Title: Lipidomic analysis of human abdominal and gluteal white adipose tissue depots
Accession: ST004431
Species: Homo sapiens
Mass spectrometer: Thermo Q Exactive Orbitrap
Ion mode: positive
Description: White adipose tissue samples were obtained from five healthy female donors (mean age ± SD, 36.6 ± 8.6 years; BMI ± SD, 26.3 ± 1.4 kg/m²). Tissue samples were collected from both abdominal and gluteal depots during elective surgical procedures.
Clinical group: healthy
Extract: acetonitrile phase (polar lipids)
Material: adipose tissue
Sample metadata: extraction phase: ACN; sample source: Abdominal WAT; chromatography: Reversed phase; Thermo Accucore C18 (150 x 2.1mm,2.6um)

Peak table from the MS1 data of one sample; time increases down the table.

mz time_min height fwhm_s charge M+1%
618.3500 27.95 2.2e5 844 - -
892.7972 27.95 1.6e5 991 - -
427.8476 27.95 1.4e5 571 - -
470.8130 27.95 1.2e5 376 - -
301.9010 27.95 9.4e4 1072 - -
415.2121 27.95 5.7e4 56 - -
774.2743 27.95 5.2e4 13 - -
565.8199 27.99 7.4e4 411 - -
852.7324 27.99 6.3e4 13 - -
280.1631 28.04 2.5e5 528 - -
497.8321 28.04 8.2e4 584 - -
546.9160 28.04 5.2e4 37 - -
370.1292 28.08 1.9e5 718 - -
550.5119 28.08 6.0e4 82 - -
283.1531 28.08 5.1e4 24 - -
761.2215 28.08 5.1e4 19 - -
460.2934 28.08 5.0e4 56 - -
272.2227 28.08 5.0e4 19 - -
264.8532 28.13 6.5e4 111 - -
351.2535 28.13 5.0e4 21 - -
532.3859 28.13 4.7e4 26 - -
699.5979 28.17 6.1e4 90 - -
252.1893 28.21 1.2e5 1290 - -
429.8444 28.21 8.8e4 550 - -
794.7249 28.21 6.8e4 13 - -
312.2537 28.21 5.4e4 16 - -
369.2642 28.21 4.8e4 16 - -
417.8186 28.26 6.4e4 29 - -
333.3353 28.35 7.4e4 436 - -
420.3199 28.39 1.7e5 518 - -
688.5228 28.39 7.7e4 678 - -
670.5636 28.39 6.6e4 95 - -
325.2930 28.39 6.5e4 178 - -
504.3213 28.39 6.4e4 109 - -
954.7575 28.39 5.5e4 13 - -
774.2733 28.39 5.4e4 19 - -
761.2217 28.39 5.3e4 16 - -
332.9998 28.39 5.2e4 93 - -
464.8953 28.39 4.7e4 21 - -
623.3050 28.44 5.7e4 48 - -
835.7709 28.44 5.0e4 24 - -
400.8284 28.48 1.5e5 387 - -
259.1911 28.48 1.4e5 571 - -
344.2994 28.48 4.6e4 42 - -
363.1724 28.52 6.9e4 361 - -
391.3419 28.52 5.6e4 48 - -
596.7595 28.52 5.1e4 16 - -
284.9619 28.57 3.0e5 411 - -
493.1233 28.57 5.0e4 13 - -
388.3432 28.61 1.2e5 533 - -
276.8790 28.61 6.4e4 238 - -
310.2384 28.61 6.2e4 29 - -
559.5172 28.61 5.9e4 16 - -
585.4775 28.66 5.9e4 48 - -
684.4909 28.66 5.8e4 106 - -
329.1599 28.66 5.6e4 48 - -
907.7813 28.66 5.3e4 61 - -
853.7317 28.66 5.0e4 19 - -
357.2041 28.66 4.9e4 13 - -
839.7537 28.70 8.5e4 815 - -
577.5202 28.70 7.4e4 281 - -
326.2332 28.70 5.8e4 37 - -
794.7246 28.70 5.1e4 19 - -
879.8227 28.70 4.8e4 24 - -
468.8161 28.74 1.3e5 368 - -
657.5873 28.74 5.7e4 58 - -
402.3583 28.74 5.6e4 19 - -
516.3923 28.79 6.6e4 159 - -
269.1369 28.79 5.4e4 13 - -
852.7313 28.79 5.4e4 37 - -
528.7722 28.88 5.1e4 19 - -
459.3033 28.92 9.7e4 472 - -
837.7379 28.92 7.6e4 409 - -
684.6142 28.92 6.2e4 74 - -
280.2358 28.92 4.6e4 24 - -
283.1529 28.97 6.5e4 40 - -
324.2175 28.97 6.2e4 56 - -
271.1159 28.97 6.0e4 138 - -
913.7886 28.97 5.5e4 42 - -
531.4093 29.01 6.3e4 40 - -
270.3162 29.01 6.1e4 79 - -
331.0028 29.05 4.1e5 734 - -
470.3339 29.05 8.8e4 638 - -
263.0821 29.05 8.1e4 435 - -
349.2369 29.05 5.2e4 16 - -
408.9178 29.05 4.9e4 19 - -
413.2383 29.05 4.6e4 34 - -
369.8886 29.10 1.9e5 1093 - -
538.8009 29.10 1.3e5 358 - -
846.4865 29.10 7.5e4 509 - -
281.2118 29.10 6.4e4 69 - -
312.2534 29.10 6.4e4 80 - -
430.2663 29.10 4.7e4 19 - -
363.3113 29.14 9.2e4 1082 - -
464.3752 29.14 5.8e4 95 - -
399.3477 29.14 4.9e4 45 - -
253.1426 29.14 4.8e4 13 - -
371.1020 29.19 8.5e4 745 - -
660.2922 29.19 5.9e4 93 - -
419.2480 29.23 2.5e5 812 - -
